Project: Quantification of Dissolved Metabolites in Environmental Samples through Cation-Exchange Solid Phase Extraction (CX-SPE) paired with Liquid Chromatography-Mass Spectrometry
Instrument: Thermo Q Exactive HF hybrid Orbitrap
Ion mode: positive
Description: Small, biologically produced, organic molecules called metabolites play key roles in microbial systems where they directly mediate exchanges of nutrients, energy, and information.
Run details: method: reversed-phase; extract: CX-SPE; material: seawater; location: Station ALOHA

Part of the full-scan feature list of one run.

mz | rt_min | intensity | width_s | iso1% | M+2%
494.071 | 0.70 | 1.5e5 | 2 | - | -
312.932 | 0.70 | 1.5e5 | 1 | - | -
144.063 | 0.70 | 1.4e5 | 2 | - | -
182.970 | 0.70 | 1.4e5 | 2 | - | -
306.156 | 0.70 | 1.4e5 | 2 | - | -
198.085 | 0.70 | 1.3e5 | 2 | - | -
247.093 | 0.70 | 1.3e5 | 5 | - | -
185.056 | 0.70 | 1.3e5 | 2 | - | -
90.055 | 0.70 | 1.2e5 | 3 | - | -
105.066 | 0.70 | 1.1e5 | 2 | - | -
365.105 | 0.70 | 1.1e5 | 2 | - | -
142.061 | 0.70 | 7.9e4 | 1 | - | -
99.056 | 0.70 | 5.1e5 | 3 | - | -
133.061 | 0.70 | 4.9e5 | 4 | - | -
194.102 | 0.70 | 4.7e5 | 2 | - | -
224.113 | 0.70 | 4.3e5 | 2 | - | -
263.124 | 0.70 | 4.1e5 | 3 | - | -
247.129 | 0.70 | 3.8e5 | 5 | - | -
219.098 | 0.70 | 3.8e5 | 4 | - | -
189.087 | 0.70 | 3.7e5 | 3 | - | -
175.071 | 0.70 | 3.7e5 | 2 | - | -
111.056 | 0.70 | 3.5e5 | 2 | - | -
128.071 | 0.70 | 3.3e5 | 5 | - | -
231.098 | 0.70 | 2.9e5 | 5 | - | -
294.155 | 0.70 | 2.9e5 | 3 | - | -
217.082 | 0.70 | 2.8e5 | 5 | - | -
195.076 | 0.70 | 2.6e5 | 2 | - | -
192.087 | 0.70 | 2.5e5 | 3 | - | -
266.124 | 0.70 | 2.5e5 | 3 | - | -
187.071 | 0.70 | 2.5e5 | 2 | - | -
261.108 | 0.70 | 2.3e5 | 6 | - | -
205.082 | 0.70 | 2.2e5 | 4 | - | -
144.066 | 0.70 | 2.0e5 | 5 | - | -
236.113 | 0.70 | 2.0e5 | 6 | - | -
376.943 | 0.70 | 1.9e5 | 1 | - | -
310.150 | 0.70 | 1.9e5 | 4 | - | -
182.045 | 0.70 | 1.8e5 | 6 | - | -
191.103 | 0.70 | 1.8e5 | 3 | - | -
360.969 | 0.70 | 1.8e5 | 2 | - | -
379.150 | 0.70 | 1.6e5 | 3 | - | -
163.071 | 0.70 | 1.6e5 | 2 | - | -
205.118 | 0.70 | 1.6e5 | 5 | - | -
271.905 | 0.70 | 1.6e5 | 2 | - | -
234.097 | 0.70 | 1.6e5 | 5 | - | -
282.118 | 0.70 | 1.6e5 | 3 | - | -
221.113 | 0.70 | 1.5e5 | 4 | - | -
280.139 | 0.70 | 1.4e5 | 5 | - | -
95.024 | 0.70 | 1.4e5 | 6 | - | -
395.118 | 0.70 | 1.4e5 | 3 | - | -
120.102 | 0.70 | 1.3e5 | 2 | - | -
222.097 | 0.70 | 1.3e5 | 3 | - | -
204.098 | 0.70 | 1.2e5 | 3 | - | -
174.087 | 0.70 | 1.2e5 | 6 | - | -
149.027 | 0.70 | 1.2e5 | 2 | - | -
186.062 | 0.70 | 1.2e5 | 2 | - | -
90.092 | 0.70 | 1.1e5 | 2 | - | -
264.108 | 0.70 | 1.1e5 | 3 | - | -
262.103 | 0.70 | 1.1e5 | 4 | - | -
245.023 | 0.70 | 9.4e4 | 3 | - | -
310.984 | 0.70 | 8.9e4 | 3 | - | -
186.087 | 0.70 | 8.6e4 | 2 | - | -
103.087 | 0.70 | 8.0e4 | 2 | - | -
192.104 | 0.70 | 7.9e4 | 1 | - | -
275.991 | 0.71 | 5.1e5 | 2 | - | -
291.965 | 0.71 | 4.3e5 | 2 | - | -
236.149 | 0.71 | 3.9e5 | 3 | - | -
95.019 | 0.71 | 3.9e5 | 6 | - | -
337.153 | 0.71 | 3.5e5 | 3 | - | -
113.035 | 0.71 | 3.5e5 | 4 | - | -
176.067 | 0.71 | 2.9e5 | 4 | - | -
201.087 | 0.71 | 2.8e5 | 6 | - | -
233.113 | 0.71 | 2.8e5 | 5 | - | -
136.097 | 0.71 | 2.5e5 | 5 | - | -
374.195 | 0.71 | 2.3e5 | 3 | - | -
296.134 | 0.71 | 2.2e5 | 4 | - | -
220.118 | 0.71 | 2.1e5 | 6 | - | -
248.113 | 0.71 | 1.8e5 | 5 | - | -
136.047 | 0.71 | 1.7e5 | 2 | - | -
238.129 | 0.71 | 1.5e5 | 2 | - | -
232.093 | 0.71 | 1.5e5 | 6 | - | -
497.095 | 0.71 | 1.4e5 | 2 | - | -
287.968 | 0.71 | 1.4e5 | 3 | - | -
249.108 | 0.71 | 1.4e5 | 4 | - | -
239.026 | 0.71 | 1.3e5 | 4 | - | -
293.134 | 0.71 | 1.2e5 | 5 | - | -
117.103 | 0.71 | 1.2e5 | 3 | - | -
218.077 | 0.71 | 1.1e5 | 3 | - | -
111.081 | 0.71 | 1.1e5 | 12 | - | -
252.108 | 0.71 | 9.2e4 | 4 | - | -
163.108 | 0.71 | 8.3e4 | 1 | - | -
179.012 | 0.71 | 2.6e5 | 3 | - | -
165.058 | 0.71 | 2.5e5 | 3 | - | -
204.087 | 0.71 | 2.2e5 | 5 | - | -
456.107 | 0.71 | 2.2e5 | 3 | - | -
142.098 | 0.71 | 2.1e5 | 2 | - | -
177.087 | 0.71 | 1.8e5 | 3 | - | -
375.037 | 0.71 | 1.7e5 | 2 | - | -
125.107 | 0.71 | 1.4e5 | 3 | - | -
168.025 | 0.71 | 1.3e5 | 5 | - | -
98.060 | 0.71 | 1.3e5 | 5 | - | -
